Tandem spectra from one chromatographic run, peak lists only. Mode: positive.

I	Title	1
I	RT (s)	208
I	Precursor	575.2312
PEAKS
213.1213 [4]
233.0800 [14]
261.1064 [12]
262.1107 [5]
337.1026 [40]
338.1013 [5]
365.1343 [100]
366.0984 [4]
366.1403 [22]
367.1554 [5]

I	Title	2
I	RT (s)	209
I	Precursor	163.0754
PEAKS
91.0563 [8]
101.0993 [11]
105.0338 [45]
135.0442 [10]
163.0720 [100]

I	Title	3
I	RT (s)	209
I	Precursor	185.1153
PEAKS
81.0699 [11]
93.0683 [11]
97.0706 [8]
111.0468 [4]
115.0037 [11]
122.1038 [10]
131.0860 [11]
139.1135 [12]
151.0820 [14]
155.1167 [12]
161.0653 [15]
163.0978 [13]
163.1122 [11]
168.0593 [15]
170.0611 [11]
181.1252 [7]
185.1134 [100]

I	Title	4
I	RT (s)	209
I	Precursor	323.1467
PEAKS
97.0945 [11]
105.0319 [21]
120.0813 [11]
137.0957 [12]
157.1047 [11]
173.0954 [11]
193.0921 [13]
195.0583 [13]
207.1109 [16]
233.0428 [11]
270.1832 [11]
277.1796 [11]
289.1719 [12]
303.1077 [11]
303.1529 [11]
305.2210 [14]
307.1937 [13]
317.0930 [32]
321.1359 [26]
321.1651 [30]
321.2307 [14]
323.1503 [100]

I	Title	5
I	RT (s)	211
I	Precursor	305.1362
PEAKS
115.0436 [5]
143.1006 [6]
145.0851 [9]
173.1011 [9]
183.0927 [5]
200.1550 [6]
203.1024 [5]
209.1335 [5]
226.1147 [6]
230.1307 [5]
238.0826 [5]
240.1560 [7]
243.0821 [7]
251.0313 [7]
267.1103 [5]
267.1602 [25]
268.1633 [18]
271.0768 [6]
286.1810 [10]
299.0722 [7]
303.1167 [6]
305.1347 [100]

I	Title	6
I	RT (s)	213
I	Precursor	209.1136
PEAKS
105.0316 [20]
111.0842 [6]
127.0777 [4]
128.1165 [3]
133.1097 [3]
135.0786 [3]
149.0595 [65]
153.0911 [4]
164.0513 [3]
167.1046 [4]
171.1175 [3]
191.0925 [5]
192.1432 [3]
209.1148 [100]

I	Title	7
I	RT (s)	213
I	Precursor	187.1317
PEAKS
93.0691 [46]
102.0511 [47]
109.0878 [49]
109.1030 [40]
121.0266 [32]
123.1200 [28]
133.0628 [32]
140.0739 [39]
140.1164 [41]
145.1078 [45]
155.1036 [29]
160.1068 [45]
163.1157 [54]
168.0912 [35]
169.1143 [100]
170.1017 [57]

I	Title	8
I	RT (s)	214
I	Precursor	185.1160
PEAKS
85.0306 [12]
93.0706 [14]
97.9506 [6]
99.0668 [8]
121.1001 [19]
139.1126 [14]
162.0975 [7]
163.1047 [9]
167.0845 [6]
168.1051 [11]
169.0892 [7]
185.1132 [100]

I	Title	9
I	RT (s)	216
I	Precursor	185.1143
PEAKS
81.0692 [17]
95.0469 [10]
106.0743 [14]
131.0923 [21]
149.0930 [15]
149.1267 [12]
163.0944 [19]
163.1269 [11]
167.1113 [40]
168.0987 [14]
172.1076 [17]
173.1139 [26]
181.1284 [20]
185.1135 [100]

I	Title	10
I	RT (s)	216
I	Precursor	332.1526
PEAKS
95.0605 [14]
105.0296 [11]
149.0336 [11]
149.0596 [100]
150.0629 [32]
155.0773 [12]
158.0693 [20]
169.0839 [11]
171.0966 [20]
189.0882 [11]
189.1123 [17]
255.1526 [11]
269.1366 [12]
285.2022 [11]
291.1354 [12]
295.1278 [14]
295.1606 [15]
313.1555 [45]
315.0680 [12]
329.1259 [18]
330.1655 [33]
330.2647 [12]

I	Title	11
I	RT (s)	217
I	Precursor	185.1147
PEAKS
87.0388 [5]
107.0818 [6]
108.9366 [4]
110.0633 [5]
123.1032 [2]
127.1128 [8]
139.1066 [8]
163.1221 [7]
167.0699 [4]
171.0287 [4]
185.1141 [100]

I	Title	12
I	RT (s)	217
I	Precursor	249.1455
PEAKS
107.0503 [11]
117.0599 [10]
135.0509 [6]
163.1085 [10]
181.0603 [7]
185.1007 [6]
191.1446 [9]
197.0108 [10]
205.1171 [9]
217.0878 [3]
219.0258 [6]
230.2881 [9]
231.0581 [12]
233.7469 [4]
238.0424 [10]
249.1450 [100]

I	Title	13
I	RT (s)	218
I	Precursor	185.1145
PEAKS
105.0259 [9]
109.0902 [6]
119.0842 [5]
120.0931 [8]
121.0722 [10]
126.0224 [6]
126.0581 [6]
139.1097 [9]
149.0921 [8]
163.0260 [17]
163.1145 [17]
166.1041 [8]
167.0983 [12]
168.0702 [8]
168.1115 [8]
173.1162 [7]
181.0367 [8]
181.1135 [5]
182.1240 [5]
185.1140 [100]

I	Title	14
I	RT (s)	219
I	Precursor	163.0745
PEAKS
105.0336 [40]
107.0884 [23]
121.0638 [15]
129.0706 [17]
163.0724 [100]

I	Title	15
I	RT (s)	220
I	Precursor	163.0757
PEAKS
89.0577 [10]
95.0838 [11]
98.1006 [12]
105.0200 [16]
106.0400 [7]
107.0471 [6]
107.0699 [21]
119.0862 [13]
135.0737 [14]
135.1062 [7]
141.0489 [9]
145.0865 [16]
163.0730 [100]

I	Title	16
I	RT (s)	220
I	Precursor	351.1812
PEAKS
151.1104 [9]
153.0881 [9]
181.0614 [11]
195.0645 [9]
201.1161 [9]
207.0771 [16]
211.1094 [12]
211.1338 [9]
213.1117 [15]
231.1378 [13]
246.1104 [10]
251.0000 [12]
257.1082 [10]
296.2076 [11]
301.0970 [14]
307.1630 [10]
317.1354 [10]
331.2030 [9]
349.0980 [18]
349.1644 [51]
349.1959 [62]
351.1813 [100]

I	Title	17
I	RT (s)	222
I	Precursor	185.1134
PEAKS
107.0881 [21]
156.1303 [11]
163.1152 [19]
167.1084 [30]
167.1432 [18]
173.1179 [17]
175.0577 [15]
181.0291 [16]
185.1111 [100]

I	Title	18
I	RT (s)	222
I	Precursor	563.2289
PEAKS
151.1116 [7]
225.1057 [7]
233.0854 [10]
249.1094 [27]
249.1382 [15]
251.1174 [8]
253.1641 [7]
282.1024 [7]
327.1748 [8]
335.1660 [11]
337.0514 [20]
337.0994 [100]
338.0894 [21]
351.2007 [10]
352.2101 [7]
353.1658 [7]
365.1333 [54]
365.1827 [12]
366.1300 [13]
431.1830 [7]
505.8684 [7]
561.2200 [8]

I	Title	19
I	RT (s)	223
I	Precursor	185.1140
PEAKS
85.0319 [20]
94.0666 [13]
95.0534 [13]
96.0907 [22]
109.0654 [12]
121.0954 [11]
124.0780 [14]
125.0853 [26]
128.9580 [18]
145.0887 [14]
148.0133 [11]
148.1240 [9]
163.1047 [26]
166.0710 [12]
166.0889 [7]
166.1343 [13]
185.1128 [100]

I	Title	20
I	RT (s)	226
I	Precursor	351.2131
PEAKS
109.0570 [2]
139.0747 [2]
144.1062 [2]
145.0972 [2]
189.0814 [2]
193.0939 [2]
194.0906 [2]
211.1306 [4]
239.1122 [2]
249.0438 [2]
268.1765 [2]
271.1925 [2]
276.8504 [2]
295.2066 [2]
306.1469 [2]
315.1454 [2]
315.1887 [3]
333.1827 [4]
333.2149 [4]
349.1550 [14]
349.1976 [19]
351.2123 [100]

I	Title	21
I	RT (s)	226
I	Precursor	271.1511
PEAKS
89.0489 [10]
95.0322 [10]
97.0475 [9]
105.0328 [20]
109.0643 [9]
130.0532 [8]
135.0441 [10]
156.0681 [9]
158.1129 [10]
159.1198 [10]
224.1435 [9]
229.2128 [8]
230.1347 [12]
231.1228 [9]
235.1032 [10]
235.1382 [10]
252.1837 [10]
253.1364 [13]
254.1344 [10]
262.0965 [9]
265.1965 [9]
271.1510 [100]

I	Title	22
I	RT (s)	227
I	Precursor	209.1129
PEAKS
99.0595 [8]
105.0155 [13]
105.0356 [28]
107.0475 [8]
119.0751 [6]
121.1044 [5]
131.0466 [8]
133.0577 [6]
143.9991 [4]
146.0903 [9]
149.0575 [100]
151.8631 [5]
153.1920 [9]
156.0914 [6]
185.0131 [5]
190.1361 [7]
191.0853 [5]
191.1397 [6]
209.1134 [75]

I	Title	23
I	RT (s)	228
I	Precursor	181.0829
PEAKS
95.0383 [6]
96.9977 [3]
97.8548 [4]
99.0447 [11]
107.0852 [2]
113.9630 [6]
114.1189 [6]
121.0965 [4]
123.0280 [4]
127.0007 [4]
135.0808 [5]
153.0557 [5]
153.0994 [7]
154.1313 [5]
159.9644 [4]
163.1315 [9]
173.0523 [2]
181.0863 [100]

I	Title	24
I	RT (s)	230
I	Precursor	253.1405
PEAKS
98.9833 [83]
137.0759 [72]
184.0483 [22]
191.1304 [47]
194.1211 [60]
207.1310 [69]
211.0801 [100]
217.0739 [60]
227.0584 [86]
229.0746 [86]
234.1857 [60]
235.0957 [59]
235.1241 [100]
236.2031 [97]
237.1358 [57]
237.2103 [28]
240.1019 [21]
250.1177 [69]
251.1299 [83]

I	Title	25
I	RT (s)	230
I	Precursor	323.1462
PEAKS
101.0141 [3]
101.0619 [3]
153.0897 [4]
178.1259 [3]
186.0470 [3]
206.1691 [3]
209.1186 [3]
211.0936 [4]
213.1952 [3]
265.2333 [4]
269.1430 [3]
289.1269 [4]
289.1683 [5]
304.1801 [4]
305.1353 [3]
305.2301 [4]
307.1851 [4]
321.1335 [11]
321.1693 [9]
321.2148 [4]
321.2393 [6]
323.1462 [100]

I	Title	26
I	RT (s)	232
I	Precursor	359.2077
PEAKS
91.0531 [14]
101.0943 [15]
105.0719 [16]
109.0888 [19]
151.0807 [15]
155.1029 [16]
157.0876 [16]
163.0774 [100]
163.1531 [16]
164.0447 [14]
170.1214 [22]
189.1028 [27]
210.1953 [14]
272.1564 [12]
286.1588 [15]
311.2116 [12]
339.1667 [18]
341.1951 [18]
343.1958 [19]
357.1318 [16]
357.1812 [14]
359.2067 [32]

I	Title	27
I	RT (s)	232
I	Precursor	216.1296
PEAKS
91.0532 [9]
93.0708 [40]
109.1081 [44]
111.0768 [44]
121.0972 [40]
134.0953 [44]
135.1210 [100]
137.0936 [51]
141.0839 [51]
151.1203 [29]
160.9909 [44]
167.1201 [46]
169.1167 [43]
179.1066 [46]
180.0696 [24]
181.0465 [52]
181.1198 [42]
197.1145 [47]

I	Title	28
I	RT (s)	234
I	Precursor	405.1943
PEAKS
109.0978 [28]
130.1119 [27]
160.1113 [36]
184.1263 [27]
189.1165 [30]
201.0417 [31]
217.1023 [30]
217.1466 [27]
221.1173 [40]
227.1316 [32]
233.0833 [46]
239.0569 [32]
245.1413 [55]
261.1066 [42]
369.1858 [27]
370.2207 [29]
385.2210 [74]
386.2227 [35]
387.1970 [100]
388.2029 [34]
403.1789 [44]
403.2224 [54]

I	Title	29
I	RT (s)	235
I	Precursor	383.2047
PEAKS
95.0842 [50]
122.1004 [36]
155.0462 [38]
179.1050 [39]
191.0803 [38]
201.0748 [36]
215.1063 [38]
222.1565 [35]
225.0976 [45]
233.1054 [51]
259.1401 [86]
260.1400 [53]
267.0934 [37]
273.2007 [37]
277.1434 [36]
323.0815 [36]
347.1778 [62]
365.1994 [71]
381.1219 [57]
381.1726 [47]
381.2238 [100]
381.2729 [51]

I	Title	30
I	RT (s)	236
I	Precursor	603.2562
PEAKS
261.1085 [22]
365.0522 [4]
365.1357 [100]
366.1338 [24]
367.1456 [4]

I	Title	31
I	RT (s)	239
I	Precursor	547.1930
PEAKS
233.0790 [17]
337.1021 [100]
338.1079 [23]

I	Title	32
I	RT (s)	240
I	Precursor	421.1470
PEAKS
126.0986 [27]
154.0701 [24]
163.0623 [39]
182.1268 [27]
185.1154 [21]
189.1151 [35]
195.0926 [23]
206.1131 [24]
237.0079 [22]
260.1132 [26]
261.1006 [97]
261.1620 [28]
272.1857 [30]
283.1552 [23]
305.1313 [25]
306.1223 [27]
334.1772 [26]
387.1327 [23]
403.2247 [25]
405.2053 [24]
419.1858 [49]
419.2464 [100]

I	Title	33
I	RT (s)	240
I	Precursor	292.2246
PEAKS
93.0618 [13]
97.1034 [14]
121.0962 [12]
145.0997 [13]
153.0749 [13]
160.1103 [14]
169.0552 [13]
173.1202 [14]
175.1136 [12]
208.1212 [17]
211.1067 [13]
223.1062 [14]
227.1525 [13]
232.2053 [13]
246.2177 [34]
273.1801 [34]
274.1465 [17]
274.1715 [13]
274.2218 [32]
275.2036 [40]
279.0787 [15]
292.2224 [100]

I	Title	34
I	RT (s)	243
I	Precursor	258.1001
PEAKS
105.0323 [52]
117.0791 [18]
124.1102 [13]
150.1467 [18]
163.0261 [28]
163.0578 [34]
163.0795 [27]
164.0757 [49]
179.0043 [16]
184.1686 [17]
197.0069 [34]
209.0665 [14]
215.0218 [64]
225.1260 [16]
236.0935 [16]
239.0844 [23]
239.1262 [39]
240.1294 [33]
240.1648 [29]
241.1815 [16]
255.0535 [20]
258.1019 [100]

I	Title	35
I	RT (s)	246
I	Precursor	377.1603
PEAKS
105.0310 [7]
160.9902 [14]
179.0003 [9]
191.0554 [5]
197.0120 [15]
197.0801 [6]
215.0208 [15]
255.0538 [4]
258.1004 [100]
259.0833 [4]
259.1053 [5]
277.0740 [8]
295.0851 [24]
296.0826 [4]
313.0981 [10]

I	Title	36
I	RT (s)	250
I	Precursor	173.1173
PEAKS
109.1053 [100]
110.1005 [49]
113.0946 [42]
119.0847 [55]
155.1115 [54]

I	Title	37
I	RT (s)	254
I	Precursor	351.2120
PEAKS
105.0362 [2]
149.0559 [3]
172.1034 [2]
179.0792 [2]
181.1332 [2]
183.1036 [2]
223.0886 [2]
230.1225 [2]
237.1181 [2]
246.0951 [2]
247.1235 [2]
259.1588 [2]
275.1649 [2]
303.1602 [2]
307.1346 [2]
317.1128 [2]
331.1362 [3]
331.1673 [2]
333.2119 [3]
349.1364 [3]
349.1942 [10]
351.2115 [100]

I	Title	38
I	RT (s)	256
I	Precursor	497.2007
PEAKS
259.0931 [91]
260.0918 [9]
261.1078 [100]
262.1030 [4]
377.1613 [5]
437.1583 [8]
438.1904 [5]
495.2147 [4]
497.2023 [38]

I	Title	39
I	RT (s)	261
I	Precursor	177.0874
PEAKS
82.0780 [58]
95.0472 [100]
105.0365 [30]

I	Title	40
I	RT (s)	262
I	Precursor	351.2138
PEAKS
121.0978 [3]
123.0709 [2]
135.0854 [3]
139.1098 [4]
154.1257 [3]
161.1416 [3]
171.0972 [2]
186.0991 [2]
193.1235 [4]
251.1184 [4]
277.2176 [6]
293.1968 [3]
305.2158 [3]
307.2039 [2]
317.1889 [3]
333.1481 [3]
333.2044 [3]
335.2224 [3]
335.2510 [5]
349.1963 [38]
349.2508 [3]
351.2115 [100]

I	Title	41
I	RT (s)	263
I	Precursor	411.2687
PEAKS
99.0827 [6]
151.1200 [4]
175.1047 [4]
189.1156 [4]
203.1449 [4]
211.1367 [11]
231.0792 [4]
239.2007 [4]
241.1168 [4]
242.1306 [6]
251.1632 [8]
277.1478 [6]
277.2073 [5]
278.1551 [4]
285.1043 [7]
293.1233 [5]
293.2097 [9]
311.2321 [5]
396.3011 [4]
409.0947 [4]
409.2156 [21]
411.2699 [100]

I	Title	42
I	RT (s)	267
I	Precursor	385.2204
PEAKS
96.0540 [14]
113.0582 [13]
145.1039 [14]
149.0922 [15]
163.0780 [19]
179.0959 [14]
195.1003 [20]
211.0890 [26]
213.0646 [14]
221.1180 [14]
233.0599 [15]
233.0846 [18]
251.1228 [44]
253.1260 [20]
256.2413 [16]
258.0782 [14]
267.1082 [24]
349.2007 [16]
365.1759 [14]
369.2340 [21]
383.1447 [17]
383.2022 [100]

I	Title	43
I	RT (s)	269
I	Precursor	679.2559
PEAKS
209.1116 [4]
337.0195 [5]
337.1028 [67]
338.1106 [12]
349.2036 [7]
351.2143 [25]
352.1930 [5]
352.2208 [5]
365.1337 [100]
366.1331 [24]
367.1794 [5]
367.2113 [8]

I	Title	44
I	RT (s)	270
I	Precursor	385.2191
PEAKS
109.0635 [15]
133.0633 [11]
137.0942 [10]
147.1138 [10]
173.1277 [11]
181.0780 [12]
195.0804 [32]
195.0986 [49]
196.0967 [20]
199.1464 [12]
213.1119 [17]
221.1140 [16]
251.1295 [10]
251.1773 [11]
267.1034 [14]
297.1299 [11]
367.2196 [17]
367.2653 [16]
383.1034 [15]
383.1367 [12]
383.2018 [43]
385.2169 [100]

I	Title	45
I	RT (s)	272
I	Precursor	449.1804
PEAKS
93.0644 [4]
133.1075 [5]
153.0896 [5]
171.1039 [4]
188.1221 [4]
215.1443 [4]
228.0786 [4]
233.0789 [7]
237.1121 [7]
238.0747 [5]
241.1137 [4]
241.1442 [7]
245.1324 [6]
331.1355 [6]
333.1006 [11]
393.2109 [4]
429.2462 [5]
430.2021 [5]
431.2066 [5]
447.1917 [5]
447.2369 [9]
449.1810 [100]

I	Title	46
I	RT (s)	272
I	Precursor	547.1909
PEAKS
189.1201 [5]
233.0809 [15]
261.1088 [5]
275.0969 [5]
337.1016 [100]
338.1066 [26]
545.2733 [4]

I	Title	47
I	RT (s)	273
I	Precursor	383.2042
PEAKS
79.0574 [11]
97.0644 [12]
123.0379 [11]
126.0885 [10]
149.0532 [10]
151.0773 [9]
185.0183 [9]
185.0659 [11]
195.0979 [27]
208.1047 [10]
209.1129 [9]
223.1338 [9]
232.0971 [10]
237.1130 [24]
243.0481 [9]
247.0863 [11]
251.0235 [10]
345.1683 [9]
368.2502 [10]
381.1098 [15]
381.2064 [62]
383.2056 [100]

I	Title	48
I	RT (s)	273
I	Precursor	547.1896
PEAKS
213.1199 [4]
233.0736 [11]
308.1990 [4]
309.1616 [4]
337.1028 [100]
338.1118 [17]
339.1146 [7]
545.2444 [5]

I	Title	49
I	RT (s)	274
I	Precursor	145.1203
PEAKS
89.0312 [5]
89.0568 [21]
103.0741 [20]
127.0728 [5]
133.8314 [4]
134.0932 [4]
145.1205 [100]

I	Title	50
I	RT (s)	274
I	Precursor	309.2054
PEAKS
91.0540 [32]
107.0910 [31]
119.0780 [13]
145.0994 [12]
149.0983 [12]
161.0889 [13]
181.1083 [22]
187.0622 [14]
189.0860 [13]
189.1178 [12]
193.1197 [38]
245.1957 [22]
273.1657 [21]
273.1981 [14]
275.2099 [20]
291.1554 [20]
291.1910 [100]
292.1965 [16]
293.2155 [28]
307.1019 [19]
307.1793 [36]
309.2018 [88]

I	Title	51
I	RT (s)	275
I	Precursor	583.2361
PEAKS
143.0783 [11]
189.0963 [8]
224.1705 [8]
267.1565 [26]
283.1246 [11]
289.1656 [8]
347.1677 [12]
351.2119 [9]
353.1056 [8]
374.1241 [8]
375.1753 [11]
464.2040 [8]
523.2116 [21]
564.3384 [8]
565.3310 [9]
580.3570 [10]
580.4117 [9]
581.1600 [16]
581.2264 [12]
581.3132 [18]
581.3764 [8]
583.2426 [100]

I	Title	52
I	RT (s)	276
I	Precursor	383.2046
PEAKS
91.0232 [11]
98.9746 [11]
122.1053 [12]
143.0583 [13]
161.9907 [10]
163.0760 [16]
195.0979 [20]
211.0973 [11]
213.1138 [30]
222.1229 [15]
269.2099 [10]
286.1076 [11]
347.2499 [10]
349.1989 [20]
365.1897 [13]
366.2253 [11]
381.0841 [49]
381.1338 [25]
381.1818 [25]
381.2234 [31]
381.2963 [12]
383.2060 [100]

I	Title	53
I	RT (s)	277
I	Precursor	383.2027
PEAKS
100.0626 [11]
136.1209 [11]
153.0511 [9]
161.1374 [13]
167.0690 [11]
181.0526 [9]
193.0880 [18]
204.1098 [8]
207.0897 [10]
211.0998 [10]
237.1135 [10]
265.1194 [11]
295.1086 [16]
301.0958 [10]
309.1480 [11]
349.2036 [14]
366.2159 [9]
367.2289 [10]
381.1900 [41]
381.2280 [24]
381.2553 [20]
383.1983 [100]

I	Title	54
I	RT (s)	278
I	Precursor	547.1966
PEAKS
233.0790 [21]
261.1121 [5]
337.1056 [100]
338.1038 [14]

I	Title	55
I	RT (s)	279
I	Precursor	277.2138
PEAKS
93.0692 [55]
95.0891 [27]
135.0543 [48]
149.0933 [44]
151.0770 [32]
169.1209 [46]
175.1422 [33]
178.0608 [36]
183.1398 [28]
185.1392 [39]
193.1157 [60]
199.1583 [37]
205.1618 [27]
207.1383 [30]
227.0345 [27]
231.2215 [27]
232.1837 [44]
235.1328 [27]
241.1998 [33]
244.2137 [32]
259.1249 [38]
259.1965 [100]

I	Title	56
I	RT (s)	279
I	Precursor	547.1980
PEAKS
233.0445 [7]
233.0716 [14]
261.1137 [8]
336.9978 [6]
337.1038 [100]
338.1030 [20]

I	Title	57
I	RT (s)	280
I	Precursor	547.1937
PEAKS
233.0267 [4]
233.0821 [19]
234.0803 [4]
246.1318 [4]
261.0980 [5]
291.1599 [5]
307.1335 [5]
311.2195 [4]
335.1826 [9]
337.0997 [100]
338.0422 [6]
338.1093 [15]
545.3450 [11]

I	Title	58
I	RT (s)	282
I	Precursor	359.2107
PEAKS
105.0365 [40]
125.1014 [26]
135.0779 [28]
137.0602 [25]
149.0590 [59]
157.0892 [24]
157.1247 [26]
163.0760 [100]
163.1066 [26]
164.0783 [38]
171.1032 [35]
173.1193 [23]
180.1041 [32]
195.1008 [33]
206.0990 [26]
217.1441 [28]
219.1367 [27]
243.1328 [24]
253.1100 [24]
279.1663 [33]
302.0434 [26]
323.1865 [34]

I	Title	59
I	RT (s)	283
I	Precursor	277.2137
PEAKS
91.0471 [6]
95.0904 [8]
105.0667 [6]
108.0833 [6]
121.0994 [10]
135.0833 [8]
135.1083 [9]
141.0882 [7]
151.1522 [7]
161.1309 [12]
163.0999 [5]
163.1638 [8]
165.1302 [6]
176.1609 [6]
179.1150 [6]
181.1014 [7]
231.1813 [7]
235.1742 [9]
274.1495 [6]
275.2097 [12]
275.2674 [6]
277.2108 [100]

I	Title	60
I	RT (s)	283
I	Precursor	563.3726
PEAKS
177.0640 [4]
227.1236 [12]
233.0821 [16]
252.1397 [4]
261.1110 [10]
263.1257 [4]
323.1995 [4]
325.1991 [8]
337.1076 [8]
339.1123 [4]
351.1708 [5]
351.2082 [5]
353.0996 [8]
373.1660 [4]
401.2141 [8]
415.2317 [6]
505.3430 [5]
543.2850 [6]
561.2303 [4]
561.3129 [10]
561.3504 [10]
563.3728 [100]

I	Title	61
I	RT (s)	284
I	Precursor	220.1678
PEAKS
105.0372 [43]
105.0684 [100]
106.0779 [50]
122.0878 [79]
122.1000 [71]
175.1461 [41]
178.0865 [29]
189.0449 [34]
190.9644 [25]
191.1781 [39]
193.1170 [55]
201.0962 [36]

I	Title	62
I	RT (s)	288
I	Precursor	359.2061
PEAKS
97.0969 [11]
101.0252 [12]
101.0971 [13]
105.0339 [16]
125.0615 [11]
137.0990 [19]
149.0589 [25]
149.0952 [11]
153.0921 [23]
155.0797 [14]
155.0945 [11]
163.0753 [100]
167.0699 [20]
185.1094 [13]
189.1093 [31]
193.1220 [11]
195.0974 [12]
203.1084 [12]
207.1021 [13]
293.1985 [15]
293.2180 [17]
339.2170 [18]

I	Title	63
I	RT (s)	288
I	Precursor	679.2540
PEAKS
263.1347 [6]
335.2145 [5]
337.1064 [71]
338.1081 [14]
339.1090 [4]
347.1826 [5]
349.1950 [20]
350.2083 [5]
351.2145 [31]
352.2089 [9]
365.0700 [9]
365.1349 [100]
365.1930 [10]
366.1401 [19]
367.1514 [5]
367.2023 [7]
368.2034 [5]

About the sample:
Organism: Homo sapiens
MS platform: maXis
Preparation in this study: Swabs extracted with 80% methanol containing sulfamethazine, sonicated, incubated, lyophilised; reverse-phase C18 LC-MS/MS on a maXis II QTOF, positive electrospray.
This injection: clinical group: deceased; treatment: decomposition of donor body outdoors; material: skin swab; method: reverse phase C18, positive ESI, maXis II; extract: 80% methanol
Project: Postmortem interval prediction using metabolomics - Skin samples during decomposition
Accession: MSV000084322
